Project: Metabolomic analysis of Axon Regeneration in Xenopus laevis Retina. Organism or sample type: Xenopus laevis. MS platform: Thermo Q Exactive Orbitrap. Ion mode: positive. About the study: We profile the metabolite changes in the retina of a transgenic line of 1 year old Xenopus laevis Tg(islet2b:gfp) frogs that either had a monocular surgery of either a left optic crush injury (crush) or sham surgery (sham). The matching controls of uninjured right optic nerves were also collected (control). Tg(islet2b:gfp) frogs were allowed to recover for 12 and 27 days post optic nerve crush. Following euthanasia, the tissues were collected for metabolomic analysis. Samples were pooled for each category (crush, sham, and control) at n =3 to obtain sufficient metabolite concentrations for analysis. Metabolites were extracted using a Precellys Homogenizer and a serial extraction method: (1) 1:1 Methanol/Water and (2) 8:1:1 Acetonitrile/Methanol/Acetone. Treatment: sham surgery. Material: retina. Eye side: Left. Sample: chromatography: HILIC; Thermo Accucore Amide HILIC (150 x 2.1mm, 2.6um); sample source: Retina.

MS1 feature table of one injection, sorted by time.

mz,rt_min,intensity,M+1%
532.3829,14.04,1.8e5,23
106.0458,14.04,1.8e5,-
240.1798,14.04,1.7e5,-
81.0452,14.04,1.7e5,-
331.2081,14.04,1.6e5,14
153.1383,14.04,1.6e5,-
337.1454,14.04,1.6e5,-
685.3906,14.04,1.5e5,49
305.1561,14.04,1.5e5,-
193.1331,14.04,1.4e5,11
342.3356,14.04,1.4e5,36
414.3355,14.04,1.4e5,31
261.1301,14.04,1.3e5,-
371.0912,14.04,1.3e5,-
664.4613,14.04,1.3e5,-
279.0832,14.04,1.3e5,22
346.3094,14.04,1.2e5,32
141.1383,14.04,1.2e5,-
123.0790,14.04,1.2e5,-
368.3513,14.04,1.2e5,17
312.2887,14.04,1.2e5,26
108.0809,14.04,1.1e5,-
81.9883,14.04,1.1e5,-
127.1228,14.04,1.1e5,-
509.2861,14.04,1.1e5,33
160.1328,14.04,1.0e5,-
205.1906,14.04,1.0e5,-
255.1559,14.04,1.0e5,-
493.3121,14.04,9.9e4,36
729.4166,14.04,9.7e4,-
537.3382,14.04,9.4e4,-
268.2111,14.04,9.1e4,-
361.3647,14.04,9.0e4,-
94.0654,14.04,8.8e4,-
488.3567,14.04,8.6e4,49
388.2529,14.04,8.6e4,-
708.4871,14.04,8.6e4,57
102.0913,14.21,2.2e5,-
620.4356,14.25,9.2e5,32
127.1229,14.25,9.2e5,-
414.3356,14.25,9.1e5,23
226.9510,14.25,8.9e5,-
103.0950,14.25,8.6e5,-
95.0607,14.25,8.4e5,-
308.2424,14.25,8.2e5,-
337.1456,14.25,8.2e5,-
312.2889,14.25,8.2e5,-
664.4616,14.25,8.1e5,38
685.3911,14.25,8.1e5,37
532.3831,14.25,7.9e5,31
371.0915,14.25,7.8e5,-
296.2425,14.25,7.7e5,-
97.0764,14.25,7.6e5,-
365.1564,14.25,7.5e5,-
409.1825,14.25,7.4e5,-
104.1087,14.25,7.4e5,-
202.1798,14.25,7.4e5,-
729.4172,14.25,7.3e5,28
493.3125,14.25,7.1e5,26
349.1825,14.25,7.0e5,-
114.1278,14.25,6.9e5,-
255.1561,14.25,6.7e5,-
537.3386,14.25,6.7e5,-
280.2992,14.25,6.5e5,-
150.1275,14.25,6.4e5,-
118.0863,14.25,6.4e5,-
336.2736,14.25,6.3e5,-
81.0452,14.25,6.2e5,-
158.1537,14.25,6.1e5,-
368.3515,14.25,6.0e5,-
389.1768,14.25,6.0e5,-
122.0964,14.25,6.0e5,-
270.2786,14.25,5.9e5,-
581.3648,14.25,5.9e5,-
340.3203,14.25,5.8e5,-
509.2865,14.25,5.7e5,-
708.4882,14.25,5.7e5,45
330.3147,14.25,5.4e5,-
321.1303,14.25,5.4e5,-
488.3570,14.25,5.3e5,29
344.2271,14.25,5.2e5,-
453.2086,14.25,5.2e5,-
205.1907,14.25,5.2e5,-
120.0808,14.25,5.2e5,-
123.0791,14.25,5.1e5,-
277.1043,14.25,5.0e5,-
108.0810,14.25,5.0e5,-
388.2532,14.25,4.9e5,-
387.0863,14.25,4.8e5,-
251.1848,14.25,4.7e5,-
318.2784,14.25,4.6e5,-
405.0526,14.25,4.6e5,-
495.0895,14.25,4.5e5,-
254.2836,14.25,4.5e5,-
136.1119,14.25,4.5e5,-
233.0781,14.25,4.4e5,-
314.3045,14.25,4.4e5,-
625.3908,14.25,4.4e5,-
348.3253,14.25,4.4e5,-
300.2010,14.25,4.3e5,-
773.4433,14.25,4.3e5,-
188.1641,14.25,4.2e5,-
116.1435,14.25,4.2e5,-
129.1386,14.25,4.2e5,-
212.1488,14.25,4.1e5,-
318.2915,14.25,4.0e5,-
144.1381,14.25,4.0e5,-
174.1486,14.25,4.0e5,-
350.1659,14.25,4.0e5,-
126.1277,14.25,3.9e5,-
302.2836,14.25,3.8e5,-
94.0655,14.25,3.8e5,-
106.0653,14.25,3.8e5,-
168.1128,14.25,3.7e5,-
449.2864,14.25,3.7e5,-
432.2794,14.25,3.7e5,-
242.9249,14.25,3.7e5,-
250.2008,14.25,3.7e5,-
155.1540,14.25,3.6e5,-
328.2323,14.25,3.5e5,-
158.9638,14.25,3.5e5,-
195.1223,14.25,3.5e5,-
511.0844,14.25,3.5e5,-
172.1693,14.25,3.5e5,-
193.1810,14.25,3.4e5,-
479.0946,14.25,3.4e5,-
141.1020,14.25,3.4e5,-
393.2085,14.25,3.4e5,-
368.4243,14.25,3.3e5,-
106.1114,14.25,3.3e5,-
268.2112,14.25,3.3e5,-
183.1620,14.25,3.3e5,-
391.1924,14.25,3.2e5,-
173.0781,14.25,3.2e5,-
669.4170,14.25,3.1e5,-
294.9383,14.25,3.0e5,-
101.1077,14.25,3.0e5,-
289.1405,14.25,3.0e5,-
196.1441,14.25,3.0e5,-
228.2681,14.25,2.9e5,-
222.1696,14.25,2.9e5,-
752.5144,14.25,2.9e5,-
437.2348,14.25,2.8e5,-
329.1718,14.25,2.8e5,-
425.2862,14.25,2.8e5,-
178.1223,14.25,2.7e5,-
326.3773,14.25,2.7e5,-
183.1489,14.25,2.7e5,-
328.3202,14.25,2.7e5,-
104.1044,14.25,2.7e5,-
158.1173,14.25,2.7e5,-
272.2941,14.25,2.6e5,-
114.0663,14.25,2.6e5,-
169.1332,14.25,2.6e5,-
169.1696,14.25,2.5e5,-
476.3054,14.25,2.5e5,-
294.2785,14.25,2.5e5,-
271.1509,14.25,2.5e5,-
310.2733,14.25,2.4e5,-
117.1023,14.25,2.4e5,-
200.2005,14.25,2.3e5,-
124.0756,14.25,2.3e5,-
444.3309,14.25,2.3e5,-
104.1033,14.25,2.2e5,-
374.3409,14.25,2.2e5,-
342.1009,14.25,2.2e5,-
817.4700,14.25,2.2e5,-
405.2603,14.25,2.2e5,-
228.2317,14.25,2.2e5,-
71.0735,14.25,2.1e5,-
322.1344,14.25,2.1e5,-
516.3885,14.25,2.1e5,-
796.5408,14.25,2.1e5,46
320.2941,14.25,2.1e5,-
221.1856,14.25,2.0e5,-
135.0915,14.25,2.0e5,-
389.2500,14.25,1.9e5,-
301.0746,14.25,1.9e5,-
380.2129,14.25,1.9e5,-
104.0961,14.25,1.9e5,-
329.1926,14.25,1.9e5,-
278.2320,14.25,1.9e5,-
140.0679,14.25,1.8e5,-
216.1955,14.25,1.8e5,-
156.0418,14.25,1.8e5,-
403.1923,14.25,1.8e5,-
243.1828,14.25,1.7e5,-
104.1023,14.25,1.7e5,-
75.0940,14.25,1.6e5,-
388.3927,14.25,1.6e5,-
326.2529,14.25,1.5e5,-
90.0917,14.25,1.5e5,-
109.0761,14.25,1.5e5,-
430.9131,14.25,1.4e5,-
129.1022,14.25,1.4e5,-
376.3566,14.25,1.4e5,-
81.9883,14.25,1.3e5,-
604.4407,14.25,1.2e5,-
115.1231,14.25,1.1e5,-
382.1921,14.25,1.0e5,-
